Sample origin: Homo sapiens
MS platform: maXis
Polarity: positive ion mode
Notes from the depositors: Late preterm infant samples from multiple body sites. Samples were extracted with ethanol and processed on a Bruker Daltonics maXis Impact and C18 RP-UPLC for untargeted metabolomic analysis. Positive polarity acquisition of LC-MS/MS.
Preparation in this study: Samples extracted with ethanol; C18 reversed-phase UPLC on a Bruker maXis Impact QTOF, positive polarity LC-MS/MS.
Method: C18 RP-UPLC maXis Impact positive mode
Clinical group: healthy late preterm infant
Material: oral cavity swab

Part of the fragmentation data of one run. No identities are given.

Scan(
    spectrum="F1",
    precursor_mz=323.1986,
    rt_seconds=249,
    peakList={107.0907: 7, 123.0888: 6, 135.0860: 12, 149.0676: 8, 215.0328: 6, 249.1640: 8, 288.2116: 6, 306.2218: 8, 321.1843: 15, 323.1986: 100}
)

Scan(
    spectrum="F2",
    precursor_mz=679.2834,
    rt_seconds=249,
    peakList={335.1959: 2, 337.0638: 2, 337.1208: 52, 338.1235: 12, 363.1968: 3, 365.1523: 100, 365.2140: 4, 366.1573: 23, 367.1579: 4, 367.2236: 2}
)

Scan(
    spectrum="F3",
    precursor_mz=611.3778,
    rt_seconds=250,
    peakList={70.0698: 13, 169.1413: 12, 197.1382: 28, 245.1252: 100, 246.1332: 13, 296.2110: 32, 342.1984: 15, 395.2841: 12, 455.2883: 12, 583.3511: 17}
)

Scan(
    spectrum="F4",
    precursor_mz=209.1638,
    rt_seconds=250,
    peakList={77.0428: 9, 95.0538: 18, 95.0917: 6, 105.0391: 100, 121.0712: 6, 123.0838: 5, 133.1074: 6, 149.0670: 56, 150.0714: 5, 151.1201: 5}
)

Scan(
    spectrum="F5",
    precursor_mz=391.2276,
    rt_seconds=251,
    peakList={105.0361: 10, 125.1014: 7, 215.0326: 9, 227.1393: 15, 245.1454: 7, 251.1370: 7, 373.2144: 11, 389.2158: 20, 389.2701: 100, 391.2293: 71}
)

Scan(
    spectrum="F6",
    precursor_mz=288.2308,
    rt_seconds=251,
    peakList={85.0326: 100, 105.0424: 6, 107.0908: 8, 109.1054: 6, 119.0902: 6, 133.1070: 6, 144.1089: 13, 151.1184: 6, 215.0292: 8, 288.2301: 11}
)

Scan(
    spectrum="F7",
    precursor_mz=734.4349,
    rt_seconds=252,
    peakList={166.0611: 62, 169.1428: 29, 197.1385: 61, 227.1135: 37, 265.1349: 53, 296.2106: 81, 326.1878: 26, 395.2832: 25, 491.2391: 100, 583.3524: 46}
)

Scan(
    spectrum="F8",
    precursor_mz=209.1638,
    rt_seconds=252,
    peakList={77.0434: 8, 95.0537: 12, 95.0901: 3, 105.0387: 100, 105.0762: 5, 119.0901: 3, 133.1055: 3, 149.0666: 41, 151.1218: 3, 179.0092: 4}
)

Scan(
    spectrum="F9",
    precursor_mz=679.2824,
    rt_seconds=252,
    peakList={133.0925: 2, 337.1209: 47, 338.1235: 10, 363.1997: 3, 365.1535: 100, 365.2087: 3, 366.1561: 21, 367.1618: 4, 367.2254: 2, 679.2749: 4}
)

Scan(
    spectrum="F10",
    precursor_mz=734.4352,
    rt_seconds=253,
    peakList={166.0610: 71, 169.1412: 34, 197.1366: 64, 227.1140: 65, 265.1340: 63, 296.2112: 94, 326.1859: 38, 395.2827: 43, 491.2410: 100, 583.3534: 51}
)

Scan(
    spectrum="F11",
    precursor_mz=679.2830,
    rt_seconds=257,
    peakList={163.0847: 2, 335.1975: 5, 337.1205: 53, 338.1263: 10, 363.1980: 3, 365.1530: 100, 365.2123: 3, 366.1565: 22, 366.2102: 2, 367.1603: 4}
)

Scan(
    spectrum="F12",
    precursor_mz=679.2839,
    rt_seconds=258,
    peakList={335.1994: 5, 337.1213: 48, 338.1241: 9, 351.2315: 4, 363.2232: 2, 365.1537: 100, 365.2104: 4, 366.1572: 20, 367.1609: 4, 367.2215: 2}
)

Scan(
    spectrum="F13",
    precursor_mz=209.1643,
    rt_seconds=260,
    peakList={81.0772: 4, 95.0533: 12, 105.0390: 100, 106.0403: 5, 147.0878: 3, 149.0667: 43, 197.0216: 4, 207.1982: 5}
)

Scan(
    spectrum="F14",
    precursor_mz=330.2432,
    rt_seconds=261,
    peakList={105.0385: 26, 106.0408: 2, 125.0640: 4, 127.1169: 2, 149.0667: 100, 150.0707: 7, 163.1200: 2, 191.1148: 3, 209.1271: 13, 210.1301: 2}
)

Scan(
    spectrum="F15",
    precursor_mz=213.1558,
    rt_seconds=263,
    peakList={77.0426: 7, 91.0600: 4, 95.0529: 13, 105.0387: 100, 106.0416: 10, 107.0892: 7, 133.1084: 9, 135.1239: 5, 149.0676: 32, 189.0521: 6}
)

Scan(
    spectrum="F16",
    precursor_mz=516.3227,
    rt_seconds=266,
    peakList={126.0278: 33, 199.1575: 13, 208.0734: 20, 213.1738: 14, 227.1534: 24, 319.2567: 24, 337.2683: 62, 338.2717: 16, 462.2888: 100, 463.2922: 31}
)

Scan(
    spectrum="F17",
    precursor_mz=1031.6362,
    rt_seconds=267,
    peakList={337.2679: 11, 462.2887: 100, 463.2915: 29, 464.2903: 8, 480.2992: 52, 481.3038: 15, 498.3111: 35, 499.3144: 9, 516.3229: 13, 1031.6371: 6}
)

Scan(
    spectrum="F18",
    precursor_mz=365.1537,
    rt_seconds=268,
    peakList={105.0377: 11, 121.1096: 8, 145.1072: 8, 179.0114: 6, 197.0217: 8, 215.0334: 7, 243.1080: 10, 363.1950: 8, 363.2293: 13, 365.1531: 100}
)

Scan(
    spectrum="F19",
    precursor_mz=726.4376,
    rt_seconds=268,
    peakList={197.1378: 51, 199.1174: 26, 227.1136: 100, 249.1389: 24, 296.2106: 64, 326.1874: 39, 395.2839: 37, 455.2869: 24, 475.2451: 51, 583.3525: 49}
)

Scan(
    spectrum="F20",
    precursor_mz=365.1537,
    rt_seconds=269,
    peakList={105.0377: 10, 109.1064: 9, 119.0918: 11, 135.0896: 8, 215.0305: 9, 287.1280: 8, 307.2055: 10, 363.2001: 12, 363.2329: 20, 365.1549: 100}
)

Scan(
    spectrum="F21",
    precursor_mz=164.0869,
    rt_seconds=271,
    peakList={77.0430: 21, 78.0470: 1, 95.0541: 29, 96.0592: 2, 105.0403: 100, 106.0430: 10}
)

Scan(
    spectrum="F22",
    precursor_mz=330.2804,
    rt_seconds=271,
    peakList={105.0384: 27, 106.0424: 2, 123.1222: 2, 133.1078: 2, 140.1512: 2, 149.0672: 100, 150.0705: 7, 156.1842: 2, 158.1628: 14, 215.0338: 2}
)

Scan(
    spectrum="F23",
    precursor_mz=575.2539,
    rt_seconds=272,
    peakList={261.1227: 45, 262.1262: 6, 335.1983: 2, 337.1215: 100, 337.2129: 1, 338.1251: 21, 339.1284: 3, 365.1560: 2}
)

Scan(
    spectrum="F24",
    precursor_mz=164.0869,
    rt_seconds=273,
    peakList={77.0429: 19, 78.0469: 1, 95.0540: 27, 96.0577: 1, 105.0398: 100, 106.0437: 7}
)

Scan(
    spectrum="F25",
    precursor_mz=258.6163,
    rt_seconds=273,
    peakList={95.0538: 7, 105.0386: 100, 106.0422: 11, 160.9995: 10, 163.0834: 39, 164.0863: 5, 179.0104: 21, 197.0220: 35, 215.0337: 51, 216.0373: 4}
)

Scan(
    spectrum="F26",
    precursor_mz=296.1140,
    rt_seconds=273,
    peakList={105.0391: 100, 107.0919: 8, 147.1254: 8, 149.0682: 33, 163.0820: 23, 179.0104: 30, 197.0223: 52, 215.0330: 72, 216.0371: 12, 223.0981: 11}
)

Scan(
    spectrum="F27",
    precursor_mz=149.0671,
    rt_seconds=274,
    peakList={77.0431: 21, 78.0446: 3, 95.0537: 32, 105.0395: 100, 106.0475: 8, 149.0670: 12}
)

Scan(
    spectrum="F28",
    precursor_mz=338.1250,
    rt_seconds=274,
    peakList={105.0396: 87, 109.0684: 36, 123.0866: 35, 150.9897: 87, 209.0384: 55, 212.9963: 67, 215.0327: 71, 253.0297: 41, 263.0916: 36, 338.1262: 100}
)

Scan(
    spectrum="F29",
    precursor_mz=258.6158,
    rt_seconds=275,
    peakList={105.0390: 100, 106.0408: 5, 133.0240: 4, 161.0001: 5, 163.0852: 29, 179.0101: 18, 197.0223: 38, 215.0329: 65, 216.0374: 5, 233.0452: 4}
)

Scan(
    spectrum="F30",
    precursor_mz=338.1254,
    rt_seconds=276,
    peakList={105.0396: 100, 149.0656: 42, 150.9931: 95, 169.0015: 40, 177.0986: 42, 197.0221: 71, 209.0352: 70, 215.0310: 49, 253.0291: 41, 338.1265: 93}
)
